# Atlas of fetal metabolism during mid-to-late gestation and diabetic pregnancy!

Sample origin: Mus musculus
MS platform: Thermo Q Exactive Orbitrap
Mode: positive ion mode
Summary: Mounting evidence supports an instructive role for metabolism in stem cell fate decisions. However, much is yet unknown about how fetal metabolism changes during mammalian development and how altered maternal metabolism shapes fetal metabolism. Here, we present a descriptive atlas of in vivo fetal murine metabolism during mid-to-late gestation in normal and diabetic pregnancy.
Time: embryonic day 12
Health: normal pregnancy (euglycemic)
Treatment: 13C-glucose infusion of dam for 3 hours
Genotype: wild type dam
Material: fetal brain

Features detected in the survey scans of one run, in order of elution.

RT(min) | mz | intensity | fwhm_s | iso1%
3.52 | 177.054 | 1.1e4 | 42 | -
3.52 | 272.149 | 1.1e4 | 48 | -
3.57 | 114.055 | 1.9e5 | 16 | -
3.57 | 146.081 | 1.3e5 | 51 | -
3.57 | 135.075 | 4.1e4 | 42 | -
3.57 | 182.055 | 3.9e4 | 45 | -
3.57 | 242.112 | 3.2e4 | 42 | -
3.57 | 192.086 | 2.8e4 | 45 | -
3.57 | 365.205 | 2.0e4 | 106 | -
3.57 | 182.102 | 1.9e4 | 38 | -
3.57 | 178.053 | 1.8e4 | 45 | -
3.57 | 81.045 | 1.7e4 | 112 | -
3.57 | 143.070 | 1.2e4 | 32 | -
3.62 | 90.055 | 6.6e4 | 48 | -
3.62 | 136.078 | 3.8e4 | 22 | -
3.62 | 174.075 | 3.5e4 | 54 | -
3.62 | 200.091 | 3.1e4 | 74 | -
3.62 | 355.171 | 3.0e4 | 19 | -
3.62 | 276.125 | 2.0e4 | 58 | -
3.62 | 401.100 | 1.6e4 | 26 | -
3.62 | 193.001 | 1.4e4 | 39 | -
3.62 | 281.221 | 1.4e4 | 38 | -
3.62 | 127.015 | 1.1e4 | 26 | -
3.62 | 427.153 | 1.1e4 | 39 | -
3.68 | 168.032 | 8.5e4 | 32 | -
3.68 | 137.058 | 5.7e4 | 32 | -
3.68 | 142.086 | 4.8e4 | 141 | -
3.68 | 171.076 | 3.7e4 | 61 | -
3.68 | 211.996 | 2.4e4 | 35 | -
3.68 | 217.081 | 2.4e4 | 80 | -
3.68 | 190.014 | 2.2e4 | 32 | -
3.68 | 156.065 | 2.1e4 | 54 | -
3.68 | 175.107 | 1.8e4 | 87 | -
3.68 | 170.039 | 1.7e4 | 19 | -
3.68 | 246.096 | 1.1e4 | 16 | -
3.68 | 155.045 | 9.6e3 | 22 | -
3.73 | 215.138 | 1.2e5 | 19 | -
3.73 | 258.169 | 1.0e5 | 19 | -
3.73 | 136.044 | 3.8e4 | 26 | -
3.73 | 347.148 | 3.4e4 | 32 | -
3.73 | 128.070 | 3.2e4 | 116 | -
3.73 | 218.102 | 3.1e4 | 48 | -
3.73 | 114.078 | 2.9e4 | 16 | -
3.73 | 200.164 | 2.3e4 | 26 | -
3.73 | 185.059 | 1.9e4 | 26 | -
3.73 | 182.048 | 1.8e4 | 64 | -
3.73 | 126.022 | 1.6e4 | 29 | -
3.73 | 218.053 | 1.4e4 | 29 | -
3.73 | 423.082 | 1.3e4 | 19 | -
3.73 | 208.063 | 1.1e4 | 26 | -
3.73 | 178.986 | 1.0e4 | 35 | -
3.78 | 276.179 | 1.9e5 | 87 | 16
3.78 | 144.065 | 1.8e5 | 48 | -
3.78 | 210.133 | 5.4e4 | 35 | -
3.78 | 333.175 | 4.0e4 | 16 | -
3.78 | 146.117 | 2.9e4 | 45 | -
3.78 | 186.075 | 2.5e4 | 42 | -
3.78 | 136.056 | 2.3e4 | 26 | -
3.78 | 114.070 | 1.8e4 | 22 | -
3.78 | 236.112 | 1.7e4 | 86 | -
3.78 | 246.144 | 1.4e4 | 42 | -
3.84 | 212.014 | 8.1e4 | 26 | -
3.84 | 325.152 | 7.2e4 | 32 | -
3.84 | 271.273 | 6.2e4 | 26 | -
3.84 | 115.063 | 4.9e4 | 32 | -
3.84 | 141.065 | 4.6e4 | 45 | -
3.84 | 115.086 | 4.2e4 | 16 | -
3.84 | 228.268 | 4.0e4 | 48 | -
3.84 | 136.048 | 3.6e4 | 42 | -
3.84 | 212.115 | 3.2e4 | 64 | -
3.84 | 227.124 | 3.1e4 | 19 | -
3.84 | 302.304 | 2.2e4 | 22 | -
3.84 | 232.117 | 2.1e4 | 55 | -
3.84 | 158.096 | 1.7e4 | 45 | -
3.84 | 288.143 | 1.5e4 | 58 | -
3.84 | 300.288 | 1.5e4 | 26 | -
3.84 | 180.086 | 1.5e4 | 26 | -
3.84 | 195.064 | 1.4e4 | 29 | -
3.84 | 306.180 | 1.2e4 | 29 | -
3.84 | 179.091 | 1.2e4 | 16 | -
3.84 | 352.196 | 9.1e3 | 13 | -
3.89 | 237.086 | 9.9e4 | 22 | -
3.89 | 385.195 | 5.1e4 | 35 | -
3.89 | 152.037 | 5.1e4 | 42 | -
3.89 | 248.169 | 5.0e4 | 217 | -
3.89 | 212.075 | 3.8e4 | 35 | -
3.89 | 180.032 | 3.1e4 | 32 | -
3.89 | 218.173 | 1.7e4 | 41 | -
3.89 | 361.138 | 1.7e4 | 45 | -
3.89 | 416.026 | 1.7e4 | 90 | -
3.89 | 117.066 | 1.4e4 | 80 | -
3.89 | 314.178 | 1.0e4 | 29 | -
3.94 | 166.142 | 2.0e5 | 10 | -
3.94 | 166.061 | 1.7e5 | 32 | 12
3.94 | 212.129 | 1.3e5 | 19 | -
3.94 | 166.091 | 8.9e4 | 25 | -
3.94 | 166.030 | 8.9e4 | 39 | 21
3.94 | 166.057 | 6.5e4 | 16 | -
3.94 | 103.054 | 5.4e4 | 13 | -
3.94 | 166.114 | 4.4e4 | 26 | -
3.94 | 114.080 | 4.2e4 | 19 | -
3.94 | 131.049 | 3.6e4 | 22 | -
3.94 | 212.053 | 3.1e4 | 45 | -
3.94 | 114.098 | 2.9e4 | 29 | -
3.94 | 326.144 | 2.9e4 | 32 | -
3.94 | 136.079 | 2.7e4 | 22 | -
3.94 | 91.054 | 2.0e4 | 22 | -
3.94 | 254.122 | 1.8e4 | 25 | -
3.94 | 548.294 | 1.7e4 | 25 | -
3.94 | 120.085 | 1.7e4 | 16 | -
3.94 | 118.068 | 1.4e4 | 58 | -
3.94 | 147.084 | 1.2e4 | 42 | -
3.94 | 253.092 | 1.1e4 | 32 | -
4.00 | 228.231 | 1.6e5 | 45 | 15
4.00 | 241.154 | 1.6e5 | 163 | 19
4.00 | 331.164 | 1.2e5 | 19 | -
4.00 | 404.216 | 1.2e5 | 25 | 23
4.00 | 188.067 | 1.1e5 | 19 | -
4.00 | 210.050 | 9.6e4 | 29 | -
4.00 | 167.083 | 9.0e4 | 22 | -
4.00 | 149.059 | 6.3e4 | 22 | -
4.00 | 190.086 | 3.9e4 | 29 | -
4.00 | 181.052 | 3.9e4 | 35 | -
4.00 | 413.122 | 3.6e4 | 48 | -
4.00 | 207.112 | 2.8e4 | 22 | -
4.00 | 336.191 | 2.8e4 | 52 | -
4.00 | 115.058 | 2.5e4 | 45 | -
4.00 | 244.063 | 2.4e4 | 22 | -
4.00 | 421.136 | 2.4e4 | 29 | -
4.00 | 526.216 | 2.3e4 | 16 | -
4.00 | 152.056 | 2.3e4 | 35 | -
4.00 | 447.356 | 2.2e4 | 16 | -
4.00 | 116.062 | 2.1e4 | 45 | -
4.00 | 144.081 | 2.1e4 | 45 | -
4.00 | 352.122 | 2.0e4 | 39 | -
4.00 | 262.192 | 2.0e4 | 42 | -
4.00 | 77.038 | 1.9e4 | 16 | -
4.00 | 107.049 | 1.6e4 | 19 | -
4.00 | 355.092 | 1.6e4 | 16 | -
4.00 | 172.109 | 1.3e4 | 32 | -
4.00 | 189.086 | 1.3e4 | 38 | -
4.00 | 84.081 | 1.0e4 | 41 | -
4.00 | 147.112 | 1.0e4 | 22 | -
4.05 | 166.063 | 1.8e5 | 25 | 11
4.05 | 332.169 | 1.0e5 | 19 | -
4.05 | 212.108 | 4.1e4 | 80 | -
4.05 | 149.080 | 2.9e4 | 39 | -
4.05 | 472.180 | 2.7e4 | 16 | -
4.05 | 329.083 | 2.7e4 | 29 | -
4.05 | 437.168 | 2.0e4 | 26 | -
4.05 | 269.148 | 1.8e4 | 22 | -
4.10 | 298.113 | 1.9e5 | 39 | 14
4.10 | 212.060 | 1.3e5 | 74 | -
4.10 | 166.107 | 1.0e5 | 35 | -
4.10 | 227.138 | 3.9e4 | 49 | -
4.10 | 154.990 | 2.9e4 | 49 | -
4.10 | 150.076 | 2.8e4 | 32 | -
4.10 | 324.127 | 2.8e4 | 39 | -
4.10 | 235.117 | 2.8e4 | 119 | -
4.10 | 185.092 | 1.8e4 | 39 | -
4.10 | 330.058 | 1.5e4 | 19 | -
4.10 | 226.107 | 1.2e4 | 74 | -
4.10 | 131.106 | 1.1e4 | 55 | -
4.16 | 189.073 | 2.0e5 | 33 | 8
4.16 | 166.116 | 4.1e4 | 16 | -
4.16 | 212.136 | 3.3e4 | 106 | -
4.16 | 573.171 | 3.0e4 | 39 | -
4.16 | 270.153 | 2.9e4 | 29 | -
4.16 | 302.158 | 2.4e4 | 13 | -
4.16 | 239.101 | 2.4e4 | 32 | -
4.16 | 164.037 | 2.3e4 | 26 | -
4.16 | 255.133 | 2.2e4 | 23 | -
4.16 | 117.102 | 2.1e4 | 36 | -
4.16 | 122.081 | 1.9e4 | 115 | -
4.16 | 269.073 | 1.8e4 | 33 | -
4.16 | 248.063 | 1.7e4 | 32 | -
4.16 | 781.250 | 1.7e4 | 19 | -
4.21 | 362.084 | 1.9e5 | 39 | 15
4.21 | 166.143 | 9.3e4 | 198 | -
4.21 | 176.091 | 5.3e4 | 45 | -
4.21 | 258.080 | 4.6e4 | 26 | -
4.21 | 159.062 | 4.0e4 | 32 | -
4.21 | 252.124 | 3.1e4 | 20 | -
4.21 | 201.123 | 1.9e4 | 26 | -
4.21 | 133.079 | 1.9e4 | 99 | -
4.21 | 244.117 | 1.8e4 | 106 | -
4.27 | 231.107 | 8.7e4 | 32 | -
4.27 | 158.081 | 8.7e4 | 39 | -
4.27 | 200.127 | 7.0e4 | 49 | -
4.27 | 119.070 | 6.9e4 | 26 | -
4.27 | 302.123 | 5.4e4 | 20 | -
4.27 | 254.139 | 2.4e4 | 13 | -
4.27 | 169.133 | 1.6e4 | 106 | -
4.27 | 256.174 | 1.1e4 | 23 | -
4.32 | 200.237 | 1.2e5 | 39 | 14
4.32 | 214.098 | 1.1e5 | 147 | -
4.32 | 212.084 | 1.1e5 | 134 | -
4.32 | 212.086 | 9.4e4 | 125 | -
4.32 | 240.108 | 8.3e4 | 39 | -
4.32 | 213.093 | 7.4e4 | 144 | -
4.32 | 215.093 | 6.0e4 | 131 | -
4.32 | 276.195 | 4.4e4 | 210 | -
4.32 | 195.087 | 3.7e4 | 144 | -
4.32 | 212.081 | 3.6e4 | 26 | -
4.32 | 350.143 | 3.2e4 | 33 | -
4.32 | 299.162 | 3.2e4 | 16 | -
4.32 | 101.060 | 2.1e4 | 23 | -
4.32 | 184.060 | 2.0e4 | 29 | -
4.32 | 384.066 | 1.5e4 | 29 | -
4.32 | 257.084 | 1.4e4 | 16 | -
4.38 | 132.118 | 2.0e5 | 13 | -
4.38 | 132.084 | 1.5e5 | 13 | -
4.38 | 132.143 | 1.4e5 | 16 | -
4.38 | 212.012 | 1.3e5 | 45 | -
4.38 | 212.105 | 1.1e5 | 84 | -
4.38 | 212.178 | 8.6e4 | 23 | -
4.38 | 129.102 | 5.5e4 | 20 | -
4.38 | 148.096 | 3.9e4 | 26 | -
4.38 | 601.332 | 3.8e4 | 29 | -
4.38 | 268.174 | 3.4e4 | 20 | -
4.38 | 380.190 | 3.1e4 | 64 | -
4.38 | 267.133 | 3.0e4 | 39 | -
4.38 | 144.056 | 2.6e4 | 16 | -
4.38 | 74.097 | 1.8e4 | 112 | -
4.38 | 171.053 | 1.4e4 | 42 | -
4.38 | 104.082 | 1.3e4 | 65 | -
4.38 | 217.154 | 1.3e4 | 16 | -
4.38 | 140.070 | 1.3e4 | 23 | -
4.43 | 192.065 | 2.0e5 | 29 | 14
4.43 | 168.076 | 1.3e5 | 36 | -
4.43 | 222.107 | 1.2e5 | 29 | 12
4.43 | 420.178 | 1.1e5 | 23 | 21
4.43 | 220.100 | 8.0e4 | 26 | -
4.43 | 298.185 | 7.7e4 | 23 | -
4.43 | 204.098 | 7.5e4 | 39 | -
4.43 | 206.210 | 7.3e4 | 16 | -
4.43 | 212.111 | 7.0e4 | 19 | -
4.43 | 212.063 | 6.9e4 | 23 | -
4.43 | 186.087 | 6.0e4 | 32 | -
4.43 | 136.075 | 5.7e4 | 26 | -
4.43 | 221.103 | 5.5e4 | 29 | -
4.43 | 258.094 | 5.4e4 | 32 | -
4.43 | 221.091 | 5.2e4 | 33 | -
4.43 | 173.128 | 4.3e4 | 23 | -
4.43 | 176.065 | 4.0e4 | 26 | -
4.43 | 163.079 | 3.9e4 | 23 | -
4.43 | 205.206 | 3.7e4 | 13 | -
4.43 | 253.128 | 3.0e4 | 39 | -
4.43 | 175.001 | 2.5e4 | 26 | -
4.43 | 274.175 | 2.4e4 | 116 | -
4.43 | 174.054 | 1.9e4 | 20 | -
4.43 | 194.097 | 1.7e4 | 29 | -
4.49 | 132.118 | 2.0e5 | 32 | -
4.49 | 130.049 | 1.6e5 | 48 | 18
4.49 | 132.097 | 1.2e5 | 16 | -
4.49 | 198.087 | 9.4e4 | 26 | -
4.49 | 204.144 | 9.4e4 | 16 | -
4.49 | 159.027 | 7.4e4 | 39 | -
4.49 | 205.115 | 7.1e4 | 26 | -
4.49 | 206.114 | 6.2e4 | 16 | -
4.49 | 206.169 | 5.7e4 | 22 | -
4.49 | 256.096 | 5.4e4 | 29 | -
4.49 | 132.113 | 4.0e4 | 23 | -
4.49 | 247.047 | 3.9e4 | 23 | -
4.49 | 164.082 | 3.8e4 | 26 | -
4.49 | 350.191 | 3.8e4 | 23 | -
4.49 | 206.151 | 3.6e4 | 19 | -
4.49 | 132.080 | 3.0e4 | 29 | -
4.49 | 321.040 | 2.9e4 | 13 | -
4.54 | 213.122 | 2.1e5 | 86 | -
4.54 | 132.086 | 1.9e5 | 35 | -
4.54 | 370.232 | 1.4e5 | 35 | 20
4.54 | 132.107 | 1.4e5 | 42 | -
4.54 | 204.080 | 1.1e5 | 19 | -
4.54 | 241.078 | 9.7e4 | 35 | -
4.54 | 190.082 | 9.1e4 | 22 | -
4.54 | 76.076 | 5.5e4 | 32 | -
4.54 | 342.310 | 5.2e4 | 16 | -
4.54 | 100.111 | 4.9e4 | 32 | -
4.54 | 206.086 | 4.3e4 | 16 | -
4.54 | 147.056 | 3.5e4 | 22 | -
4.54 | 242.082 | 2.9e4 | 16 | -
4.54 | 322.159 | 2.7e4 | 20 | -
4.54 | 224.127 | 2.4e4 | 23 | -
4.54 | 144.084 | 2.1e4 | 13 | -
4.59 | 200.175 | 2.1e5 | 19 | -
4.59 | 132.141 | 1.5e5 | 29 | -
4.59 | 187.107 | 1.3e5 | 26 | -
4.59 | 102.066 | 7.2e4 | 29 | -
4.59 | 207.126 | 6.5e4 | 29 | -
4.59 | 514.309 | 4.1e4 | 23 | -
4.59 | 244.089 | 3.5e4 | 23 | -
4.59 | 189.113 | 3.3e4 | 131 | -
4.59 | 210.078 | 2.5e4 | 23 | -
4.59 | 126.066 | 1.9e4 | 74 | -
4.65 | 118.050 | 2.0e5 | 16 | -
4.65 | 145.049 | 9.5e4 | 38 | -
4.65 | 204.141 | 9.3e4 | 38 | -
4.65 | 102.091 | 6.5e4 | 25 | -
4.65 | 319.053 | 4.6e4 | 22 | -
4.65 | 74.060 | 2.3e4 | 205 | -
4.70 | 206.137 | 2.1e5 | 35 | -
4.70 | 206.050 | 1.9e5 | 32 | -
4.70 | 204.162 | 1.4e5 | 26 | -
4.70 | 204.084 | 1.2e5 | 26 | -
4.70 | 204.102 | 1.2e5 | 26 | -
4.70 | 211.068 | 1.2e5 | 28 | -
4.70 | 676.205 | 9.4e4 | 41 | -
4.70 | 217.117 | 8.7e4 | 35 | -
4.70 | 205.134 | 8.6e4 | 22 | -
4.70 | 117.139 | 6.0e4 | 19 | -
4.70 | 320.180 | 5.6e4 | 22 | -
4.70 | 122.069 | 4.8e4 | 16 | -
4.70 | 212.174 | 4.0e4 | 71 | -
4.70 | 107.967 | 3.0e4 | 25 | -
4.75 | 206.095 | 1.9e5 | 19 | -
4.75 | 186.112 | 1.9e5 | 32 | -
4.75 | 193.094 | 1.9e5 | 77 | -
4.75 | 132.084 | 1.4e5 | 19 | -
4.75 | 164.091 | 8.8e4 | 41 | -
4.75 | 261.120 | 6.5e4 | 150 | -
4.75 | 286.095 | 4.3e4 | 12 | -
4.75 | 414.128 | 3.8e4 | 28 | -
4.75 | 405.197 | 3.1e4 | 48 | -
4.75 | 413.140 | 2.9e4 | 32 | -
4.75 | 420.195 | 2.9e4 | 38 | -
4.80 | 150.054 | 1.9e5 | 29 | -
4.80 | 132.098 | 1.8e5 | 22 | -
4.80 | 119.092 | 1.4e5 | 25 | -
4.80 | 150.052 | 1.2e5 | 22 | -
4.80 | 132.117 | 1.1e5 | 16 | -
4.80 | 150.105 | 1.0e5 | 22 | -
4.80 | 209.068 | 9.8e4 | 74 | -
4.80 | 151.057 | 8.5e4 | 28 | -
4.80 | 119.123 | 6.5e4 | 38 | -
4.80 | 323.207 | 6.2e4 | 22 | -
4.80 | 214.126 | 4.3e4 | 51 | -
4.80 | 155.044 | 4.1e4 | 35 | -
4.80 | 91.286 | 2.4e4 | 38 | -
4.85 | 204.202 | 2.1e5 | 25 | -
4.85 | 321.200 | 1.4e5 | 22 | -
4.85 | 132.105 | 1.3e5 | 39 | -
4.85 | 392.147 | 1.2e5 | 38 | -
4.85 | 206.157 | 9.4e4 | 32 | -
4.85 | 206.164 | 9.3e4 | 19 | -
4.85 | 132.108 | 9.0e4 | 39 | -
4.85 | 288.190 | 6.7e4 | 25 | -
4.85 | 617.176 | 6.2e4 | 104 | -
4.85 | 677.208 | 4.3e4 | 41 | -
4.91 | 104.053 | 1.9e5 | 28 | -
4.91 | 150.077 | 1.3e5 | 25 | -
4.91 | 176.139 | 1.2e5 | 31 | -
4.91 | 252.161 | 8.9e4 | 28 | -
4.91 | 151.055 | 5.9e4 | 22 | -
4.91 | 388.188 | 5.9e4 | 28 | -
4.91 | 194.022 | 4.0e4 | 19 | -
4.91 | 268.103 | 3.6e4 | 28 | -
4.96 | 118.105 | 2.1e5 | 22 | -
4.96 | 269.087 | 7.2e4 | 35 | -
4.96 | 445.163 | 6.3e4 | 70 | -
4.96 | 136.042 | 5.4e4 | 25 | -
4.96 | 154.071 | 5.0e4 | 32 | -
5.01 | 243.052 | 1.4e5 | 19 | -
5.01 | 176.128 | 1.1e5 | 31 | -
5.01 | 150.079 | 7.4e4 | 22 | -
5.01 | 227.063 | 5.8e4 | 28 | -
5.01 | 114.055 | 5.6e4 | 25 | -
5.01 | 230.149 | 5.5e4 | 19 | -
5.01 | 106.050 | 4.8e4 | 25 | -
5.01 | 257.073 | 3.6e4 | 19 | -
5.01 | 375.201 | 3.4e4 | 22 | -
5.01 | 205.086 | 3.2e4 | 44 | -
5.01 | 150.083 | 2.7e4 | 19 | -
5.07 | 409.185 | 1.4e5 | 22 | 26
5.07 | 132.065 | 6.4e4 | 38 | -
5.07 | 119.016 | 5.1e4 | 25 | -
5.07 | 308.159 | 4.0e4 | 25 | -
5.07 | 132.080 | 4.0e4 | 16 | -
5.07 | 159.091 | 3.9e4 | 28 | -
5.07 | 257.123 | 2.6e4 | 28 | -
5.12 | 146.059 | 1.3e5 | 28 | -
5.12 | 205.081 | 8.9e4 | 28 | -
5.12 | 144.080 | 7.4e4 | 22 | -
5.12 | 229.154 | 6.1e4 | 38 | -
5.12 | 111.055 | 6.1e4 | 249 | -
5.12 | 423.181 | 6.0e4 | 220 | -
5.12 | 147.076 | 5.8e4 | 28 | -
5.12 | 118.107 | 5.6e4 | 44 | -
5.12 | 212.052 | 3.6e4 | 45 | -
5.12 | 182.048 | 3.3e4 | 19 | -
5.12 | 170.059 | 3.2e4 | 19 | -
5.12 | 205.106 | 3.2e4 | 22 | -
5.12 | 205.175 | 3.1e4 | 19 | -
5.12 | 227.113 | 2.5e4 | 13 | -
5.12 | 174.112 | 2.2e4 | 44 | -
5.12 | 284.293 | 1.8e4 | 48 | -
5.12 | 101.060 | 1.4e4 | 22 | -
5.17 | 350.102 | 1.3e5 | 19 | -
5.17 | 332.145 | 9.5e4 | 19 | -
5.17 | 212.130 | 7.9e4 | 28 | -
